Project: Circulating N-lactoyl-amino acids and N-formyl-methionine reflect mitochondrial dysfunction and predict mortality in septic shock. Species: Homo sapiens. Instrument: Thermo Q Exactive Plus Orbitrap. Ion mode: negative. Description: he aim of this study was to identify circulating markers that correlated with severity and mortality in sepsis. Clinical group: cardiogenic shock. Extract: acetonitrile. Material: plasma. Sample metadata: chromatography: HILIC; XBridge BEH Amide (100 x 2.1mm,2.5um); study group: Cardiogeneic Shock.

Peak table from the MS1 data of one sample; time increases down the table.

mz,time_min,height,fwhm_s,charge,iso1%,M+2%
269.140,4.41,1.3e5,6,-,-,-
252.065,4.41,9.6e4,7,-,-,-
293.105,4.41,9.5e4,5,-,-,-
201.054,4.41,8.3e4,13,-,-,-
201.039,4.41,8.2e4,7,-,-,-
267.074,4.41,7.6e4,5,-,-,-
403.197,4.41,7.2e4,6,-,-,-
265.056,4.41,7.0e4,8,-,-,-
222.012,4.41,6.6e4,5,-,-,-
300.986,4.41,5.6e4,10,-,-,-
318.000,4.41,5.3e4,6,-,-,-
76.959,4.41,3.9e4,20,-,-,-
156.998,4.41,3.7e4,11,-,-,-
322.978,4.41,3.6e4,11,-,-,-
194.906,4.43,3.7e5,14,-,-,-
223.009,4.43,2.7e5,6,-,-,-
210.932,4.43,2.0e5,13,-,-,-
195.064,4.43,1.5e5,5,-,-,-
150.023,4.43,7.5e4,5,-,-,-
195.906,4.43,7.1e4,12,-,-,-
156.067,4.43,6.4e4,11,-,-,-
198.976,4.43,4.7e4,16,-,-,-
235.072,4.43,4.6e4,5,-,-,-
92.064,4.43,4.4e4,7,-,-,-
187.098,4.43,4.0e4,11,-,-,-
155.046,4.43,3.8e4,35,-,-,-
212.091,4.45,6.0e5,7,1,9,-
131.084,4.45,3.8e5,7,-,-,-
233.026,4.45,3.5e5,6,-,-,-
172.062,4.45,2.0e5,6,-,-,-
170.080,4.45,1.9e5,7,-,-,-
219.078,4.45,1.6e5,8,-,-,-
259.130,4.45,1.6e5,4,-,-,-
174.077,4.45,1.5e5,5,-,-,-
188.046,4.45,1.5e5,7,-,-,-
235.023,4.45,1.4e5,6,-,-,-
309.086,4.45,1.4e5,5,-,-,-
267.124,4.45,1.3e5,6,-,-,-
223.098,4.45,1.2e5,5,-,-,-
283.164,4.45,9.4e4,5,-,-,-
220.029,4.45,7.5e4,8,-,-,-
261.055,4.45,6.0e4,7,-,-,-
228.064,4.45,5.6e4,6,-,-,-
110.036,4.45,5.6e4,50,-,-,-
161.082,4.45,5.3e4,7,-,-,-
140.913,4.45,4.5e4,11,-,-,-
270.798,4.45,4.0e4,8,-,-,-
220.887,4.45,3.7e4,29,-,-,-
94.925,4.47,7.2e5,12,-,-,-
181.037,4.47,1.9e5,6,-,-,-
146.082,4.47,1.4e5,6,-,-,-
336.061,4.47,9.8e4,7,-,-,-
156.965,4.47,5.5e4,14,-,-,-
138.019,4.47,4.6e4,24,-,-,-
222.937,4.47,3.8e4,18,-,-,-
116.973,4.49,3.3e5,18,-,-,-
218.020,4.49,1.9e5,6,-,-,-
152.996,4.49,9.5e4,5,-,-,-
223.020,4.49,7.8e4,18,-,-,-
300.084,4.49,7.5e4,5,-,-,-
260.078,4.49,5.9e4,6,-,-,-
246.981,4.49,5.3e4,16,-,-,-
133.051,4.51,4.6e5,6,-,-,-
211.083,4.51,1.6e5,8,-,-,-
181.010,4.51,1.6e5,18,-,-,-
118.970,4.51,1.2e5,17,-,-,-
339.964,4.51,1.1e5,6,-,-,-
250.987,4.51,7.4e4,8,-,-,-
309.100,4.51,7.3e4,8,-,-,-
311.116,4.53,4.8e5,5,-,-,-
283.079,4.53,4.2e5,7,1,7,-
282.006,4.53,3.6e5,8,1,10,-
137.036,4.53,3.0e5,6,-,-,-
119.947,4.53,1.8e5,13,-,-,-
255.035,4.53,1.7e5,7,-,-,-
249.079,4.53,1.5e5,6,-,-,-
200.043,4.53,1.3e5,12,-,-,-
233.057,4.53,1.2e5,8,-,-,-
275.071,4.53,1.1e5,6,-,-,-
252.089,4.53,9.5e4,6,-,-,-
121.944,4.53,7.6e4,12,-,-,-
508.187,4.53,7.3e4,18,-,-,-
93.046,4.53,6.9e4,6,-,-,-
304.044,4.53,6.8e4,7,-,-,-
264.086,4.53,6.5e4,7,-,-,-
111.009,4.53,5.9e4,14,-,-,-
220.083,4.53,5.5e4,12,-,-,-
297.979,4.53,4.8e4,7,-,-,-
126.056,4.53,4.7e4,11,-,-,-
177.058,4.53,4.4e4,7,-,-,-
215.104,4.55,7.8e5,7,1,7,-
208.935,4.55,5.9e5,13,-,-,-
74.025,4.55,5.7e5,10,-,-,-
201.027,4.55,4.2e5,6,-,-,-
199.059,4.55,3.6e5,8,-,-,-
300.112,4.55,2.4e5,8,-,-,-
235.063,4.55,2.2e5,4,-,-,-
157.037,4.55,1.9e5,12,-,-,-
146.966,4.55,1.9e5,11,-,-,-
250.982,4.55,1.6e5,6,-,-,-
194.046,4.55,1.5e5,10,-,-,-
534.167,4.55,1.2e5,12,1,32,-
173.994,4.55,9.8e4,5,-,-,-
114.031,4.55,9.2e4,5,-,-,-
76.012,4.55,8.3e4,5,-,-,-
286.912,4.55,8.0e4,4,-,-,-
149.041,4.55,6.7e4,8,-,-,-
176.039,4.55,6.6e4,10,-,-,-
467.156,4.55,6.5e4,7,2,44,-
176.056,4.55,6.1e4,5,-,-,-
211.028,4.55,5.0e4,8,-,-,-
252.979,4.55,4.6e4,11,-,-,-
275.036,4.55,4.6e4,5,-,-,-
206.002,4.57,6.5e5,6,-,-,-
77.021,4.57,6.2e5,6,-,-,-
230.047,4.57,4.1e5,7,1,10,-
278.093,4.57,3.4e5,8,-,-,-
203.037,4.57,3.1e5,6,-,-,-
188.036,4.57,3.0e5,7,-,-,-
100.041,4.57,2.8e5,10,-,-,-
156.053,4.57,2.3e5,10,-,-,-
201.989,4.57,2.1e5,5,-,-,-
223.009,4.57,2.1e5,6,-,-,-
146.046,4.57,1.9e5,7,-,-,-
207.999,4.57,1.9e5,6,-,-,-
365.120,4.57,1.9e5,6,-,-,-
319.077,4.57,1.8e5,7,-,-,-
145.014,4.57,1.7e5,7,-,-,-
239.093,4.57,1.6e5,5,-,-,-
159.011,4.57,1.4e5,5,-,-,-
304.085,4.57,1.4e5,5,-,-,-
233.021,4.57,1.1e5,6,-,-,-
318.997,4.57,1.0e5,6,-,-,-
173.026,4.57,9.8e4,6,-,-,-
202.041,4.57,9.1e4,6,-,-,-
270.040,4.57,7.3e4,7,-,-,-
179.021,4.57,7.0e4,5,-,-,-
310.108,4.57,7.0e4,8,-,-,-
322.009,4.57,6.8e4,5,-,-,-
527.286,4.57,6.2e4,6,-,-,-
263.055,4.57,6.1e4,5,-,-,-
312.050,4.57,5.9e4,5,-,-,-
232.026,4.57,4.9e4,7,-,-,-
237.077,4.57,4.4e4,6,-,-,-
82.030,4.59,5.8e5,8,-,-,-
173.057,4.59,4.4e5,8,-,-,-
222.098,4.59,2.9e5,6,-,-,-
247.063,4.59,2.4e5,7,-,-,-
159.030,4.59,2.1e5,5,-,-,-
302.661,4.59,1.6e5,7,2,32,-
172.062,4.59,1.6e5,6,-,-,-
221.053,4.59,1.5e5,7,-,-,-
367.136,4.59,9.5e4,5,-,-,-
119.032,4.59,8.7e4,5,-,-,-
185.023,4.59,7.4e4,8,-,-,-
324.094,4.59,7.1e4,5,-,-,-
223.050,4.59,5.3e4,10,-,-,-
265.056,4.59,4.8e4,7,-,-,-
211.098,4.59,4.3e4,6,-,-,-
255.088,4.61,5.9e5,6,1,12,-
147.030,4.61,3.3e5,6,-,-,-
369.134,4.61,2.1e5,10,-,-,-
371.149,4.61,1.4e5,6,-,-,-
127.051,4.61,7.6e4,5,-,-,-
340.125,4.61,5.5e4,10,-,-,-
259.013,4.61,4.3e4,6,-,-,-
466.149,4.61,3.6e4,7,-,-,-
103.004,4.63,6.2e5,19,-,-,-
328.107,4.63,5.1e5,5,-,-,-
97.041,4.63,3.8e5,59,-,-,-
157.025,4.63,3.4e5,6,-,-,-
113.036,4.63,2.4e5,6,-,-,-
307.084,4.63,1.4e5,10,-,-,-
211.001,4.63,1.3e5,5,-,-,-
147.066,4.63,1.1e5,6,-,-,-
74.962,4.63,1.0e5,29,-,-,-
196.058,4.63,8.6e4,12,-,-,-
283.109,4.63,7.9e4,6,-,-,-
100.986,4.63,7.8e4,8,-,-,-
132.997,4.63,7.2e4,7,-,-,-
277.074,4.63,6.9e4,8,-,-,-
113.061,4.63,5.6e4,10,-,-,-
199.084,4.63,5.0e4,5,-,-,-
339.110,4.63,4.8e4,10,-,-,-
207.051,4.63,4.1e4,12,-,-,-
118.952,4.63,3.8e4,5,-,-,-
99.007,4.65,3.5e5,17,-,-,-
198.114,4.65,2.9e5,6,-,-,-
152.048,4.65,2.5e5,5,-,-,-
326.125,4.65,1.6e5,11,-,-,-
178.072,4.65,1.2e5,6,-,-,-
332.145,4.65,1.1e5,11,-,-,-
173.082,4.65,9.0e4,10,-,-,-
154.045,4.65,8.1e4,5,-,-,-
159.078,4.65,7.6e4,5,-,-,-
266.580,4.65,4.4e4,11,-,-,-
142.996,4.65,3.9e4,6,-,-,-
306.088,4.65,3.8e4,7,-,-,-
154.062,4.67,5.7e5,7,-,-,-
543.281,4.67,6.7e4,7,-,-,-
210.077,4.67,6.4e4,6,-,-,-
185.093,4.67,4.1e4,7,-,-,-
159.067,4.67,3.6e4,6,-,-,-
204.014,4.69,5.9e5,7,1,7,-
213.113,4.69,2.4e5,7,-,-,-
266.013,4.69,1.9e5,14,-,-,-
221.951,4.69,1.4e5,6,-,-,-
139.022,4.69,1.1e5,6,-,-,-
286.017,4.69,7.6e4,7,-,-,-
469.056,4.69,7.3e4,5,-,-,-
227.002,4.69,6.8e4,8,-,-,-
321.994,4.69,5.3e4,6,-,-,-
346.038,4.69,4.3e4,5,-,-,-
172.041,4.69,3.7e4,11,-,-,-
504.132,4.71,1.9e5,7,-,-,-
336.658,4.71,7.2e4,7,-,-,-
199.978,4.71,5.9e4,5,-,-,-
490.208,4.71,4.5e4,5,-,-,-
297.949,4.71,3.9e4,7,-,-,-
142.087,4.73,6.1e5,6,-,-,-
111.031,4.75,4.4e5,7,-,-,-
226.058,4.75,4.4e5,11,-,-,-
182.114,4.75,4.1e5,14,-,-,-
122.000,4.75,4.0e5,8,-,-,-
181.953,4.75,3.2e5,14,-,-,-
311.666,4.75,2.1e5,6,2,40,-
199.098,4.75,1.7e5,6,-,-,-
297.146,4.75,1.4e5,7,-,-,-
305.039,4.75,1.3e5,6,-,-,-
403.122,4.75,1.0e5,5,-,-,-
283.078,4.75,6.7e4,9,-,-,-
189.077,4.75,5.3e4,8,-,-,-
301.083,4.75,4.7e4,6,-,-,-
183.052,4.75,4.4e4,9,-,-,-
365.071,4.77,6.5e5,8,1,8,-
75.009,4.77,5.3e5,8,-,-,-
673.193,4.77,3.7e5,7,1,22,-
343.188,4.77,3.5e5,6,-,-,-
322.065,4.77,2.7e5,7,-,-,-
214.102,4.77,2.0e5,6,-,-,-
166.003,4.77,1.9e5,9,-,-,-
201.113,4.77,6.9e4,8,-,-,-
624.339,4.77,6.7e4,6,-,-,-
106.044,4.77,5.5e4,5,-,-,-
107.050,4.77,5.3e4,7,-,-,-
162.056,4.77,4.7e4,9,-,-,-
272.063,4.77,4.5e4,15,-,-,-
205.119,4.77,4.3e4,9,-,-,-
606.083,4.77,4.1e4,5,-,-,-
151.040,4.77,4.0e4,31,-,-,-
383.123,4.79,7.9e5,6,1,23,-
262.070,4.79,6.9e5,8,1,14,-
163.040,4.79,4.9e5,7,-,-,-
112.015,4.79,4.0e5,9,-,-,-
466.205,4.79,3.9e5,5,-,-,-
464.240,4.79,3.6e5,5,-,-,-
140.023,4.79,2.7e5,9,-,-,-
319.143,4.79,2.5e5,6,-,-,-
181.064,4.79,2.5e5,7,-,-,-
590.109,4.79,2.5e5,7,1,26,-
208.062,4.79,2.2e5,7,-,-,-
403.027,4.79,2.1e5,11,-,-,-
361.142,4.79,2.0e5,3,-,-,-
119.050,4.79,1.9e5,7,-,-,-
93.035,4.79,1.7e5,7,-,-,-
162.023,4.79,1.1e5,7,-,-,-
401.062,4.79,1.1e5,5,-,-,-
236.002,4.79,9.1e4,7,-,-,-
797.096,4.79,8.2e4,7,-,-,-
321.140,4.79,8.0e4,5,-,-,-
399.096,4.79,7.8e4,5,-,-,-
129.092,4.79,7.6e4,56,-,-,-
332.080,4.79,6.4e4,11,-,-,-
134.061,4.79,6.4e4,8,-,-,-
279.992,4.79,6.3e4,6,-,-,-
526.129,4.79,6.3e4,6,-,-,-
278.044,4.79,5.9e4,8,-,-,-
122.033,4.79,5.8e4,20,-,-,-
249.981,4.79,5.6e4,5,-,-,-
166.029,4.79,5.1e4,5,-,-,-
220.971,4.79,4.9e4,14,-,-,-
339.056,4.79,4.3e4,12,-,-,-
88.988,4.79,4.1e4,12,-,-,-
123.020,4.79,3.7e4,43,-,-,-
360.130,4.81,7.8e5,7,1,11,-
592.075,4.81,5.9e5,9,1,21,-
102.056,4.81,5.6e5,14,-,-,-
238.025,4.81,3.1e5,9,-,-,-
541.265,4.81,2.3e5,6,1,24,-
217.083,4.81,1.9e5,8,-,-,-
283.030,4.81,1.6e5,12,-,-,-
202.049,4.81,1.5e5,9,-,-,-
588.144,4.81,1.4e5,6,-,-,-
267.010,4.81,1.3e5,9,-,-,-
608.049,4.81,1.1e5,9,-,-,-
397.116,4.81,1.0e5,16,-,-,-
405.104,4.81,9.4e4,6,-,-,-
258.075,4.81,9.0e4,7,-,-,-
467.091,4.81,7.1e4,7,-,-,-
277.074,4.81,6.2e4,11,-,-,-
156.001,4.81,4.8e4,8,-,-,-
361.007,4.81,4.5e4,8,-,-,-
447.009,4.81,4.5e4,8,-,-,-
203.961,4.81,4.4e4,11,-,-,-
97.018,4.81,4.4e4,6,-,-,-
147.033,4.81,3.8e4,9,-,-,-
118.030,4.81,3.7e4,13,-,-,-
239.991,4.83,6.9e5,13,-,-,-
241.988,4.83,2.0e5,13,-,-,-
165.023,4.83,1.6e5,7,-,-,-
179.985,4.83,1.5e5,7,-,-,-
307.084,4.83,1.5e5,7,-,-,-
182.050,4.83,9.5e4,8,-,-,-
240.022,4.83,9.4e4,8,-,-,-
365.089,4.83,9.1e4,8,-,-,-
182.006,4.83,9.0e4,13,-,-,-
236.060,4.83,9.0e4,8,-,-,-
201.026,4.83,8.1e4,14,-,-,-
337.127,4.83,7.0e4,8,-,-,-
182.011,4.83,6.1e4,11,-,-,-
316.045,4.83,4.6e4,19,-,-,-
120.012,4.83,4.3e4,14,-,-,-
344.073,4.83,4.1e4,7,-,-,-
125.024,4.83,4.0e4,5,-,-,-
126.056,4.83,3.9e4,14,-,-,-
339.092,4.85,3.8e5,11,-,-,-
192.030,4.85,3.3e5,13,-,-,-
145.062,4.85,3.0e5,8,-,-,-
136.007,4.85,2.6e5,7,-,-,-
200.969,4.85,2.6e5,8,-,-,-
445.012,4.85,2.4e5,12,-,-,-
221.951,4.85,2.2e5,6,-,-,-
98.949,4.85,2.0e5,15,-,-,-
404.991,4.85,1.7e5,5,-,-,-
128.029,4.85,1.5e5,6,-,-,-
426.972,4.85,1.4e5,8,-,-,-
167.021,4.85,1.3e5,7,-,-,-
154.948,4.85,1.3e5,8,-,-,-
189.088,4.85,9.2e4,6,-,-,-
139.020,4.85,8.4e4,8,-,-,-
79.957,4.85,8.3e4,7,-,-,-
74.007,4.85,6.0e4,5,-,-,-
208.935,4.85,5.7e4,11,-,-,-
281.957,4.85,4.2e4,8,-,-,-
198.075,4.87,6.0e5,7,1,8,-
105.019,4.87,5.9e5,5,-,-,-
134.028,4.87,3.4e5,7,-,-,-
534.050,4.87,2.9e5,6,1,13,-
296.135,4.87,2.3e5,6,-,-,-
333.057,4.87,1.9e5,7,-,-,-
80.965,4.87,1.9e5,8,-,-,-
112.937,4.87,1.6e5,8,-,-,-
135.045,4.87,1.5e5,47,-,-,-
204.088,4.87,1.4e5,9,-,-,-
197.082,4.87,1.3e5,8,-,-,-
145.014,4.87,1.2e5,14,-,-,-
135.895,4.87,1.1e5,11,-,-,-
194.026,4.87,1.1e5,11,-,-,-
331.092,4.87,9.3e4,6,-,-,-
326.088,4.87,9.2e4,6,-,-,-
178.037,4.87,8.0e4,6,-,-,-
368.948,4.87,7.1e4,5,-,-,-
278.981,4.87,6.8e4,9,-,-,-
151.948,4.87,4.8e4,12,-,-,-
111.929,4.87,4.4e4,9,-,-,-
98.025,4.89,5.3e5,18,-,-,-
227.961,4.89,5.1e5,6,-,-,-
255.088,4.89,3.7e5,9,1,14,-
74.025,4.89,3.7e5,8,-,-,-
476.025,4.89,3.6e5,6,-,-,-
156.053,4.89,3.5e5,12,-,-,-
144.067,4.89,3.4e5,7,-,-,-
257.078,4.89,2.6e5,5,-,-,-
210.089,4.89,1.8e5,6,-,-,-
291.109,4.89,1.7e5,6,-,-,-
218.103,4.89,1.5e5,7,-,-,-
346.966,4.89,1.4e5,6,-,-,-
104.036,4.89,1.3e5,6,-,-,-
326.109,4.89,1.2e5,13,-,-,-
156.064,4.89,1.1e5,7,-,-,-
327.063,4.89,1.1e5,6,-,-,-
185.994,4.89,1.0e5,7,-,-,-
255.133,4.89,9.0e4,5,-,-,-
84.046,4.89,7.7e4,6,-,-,-
345.003,4.89,7.7e4,6,-,-,-
386.987,4.89,7.2e4,7,-,-,-
349.125,4.89,7.0e4,5,-,-,-
118.918,4.89,6.6e4,19,-,-,-
219.049,4.89,5.2e4,7,-,-,-
299.968,4.89,4.5e4,5,-,-,-
190.072,4.89,3.7e4,12,-,-,-
249.022,4.91,8.1e5,5,-,-,-
281.068,4.91,5.2e5,6,-,-,-
79.957,4.91,4.7e5,7,-,-,-
307.047,4.91,3.2e5,6,-,-,-
418.001,4.91,3.0e5,5,-,-,-
174.077,4.91,2.9e5,6,-,-,-
275.032,4.91,2.6e5,6,-,-,-
125.007,4.91,1.8e5,7,-,-,-
564.997,4.91,1.6e5,5,-,-,-
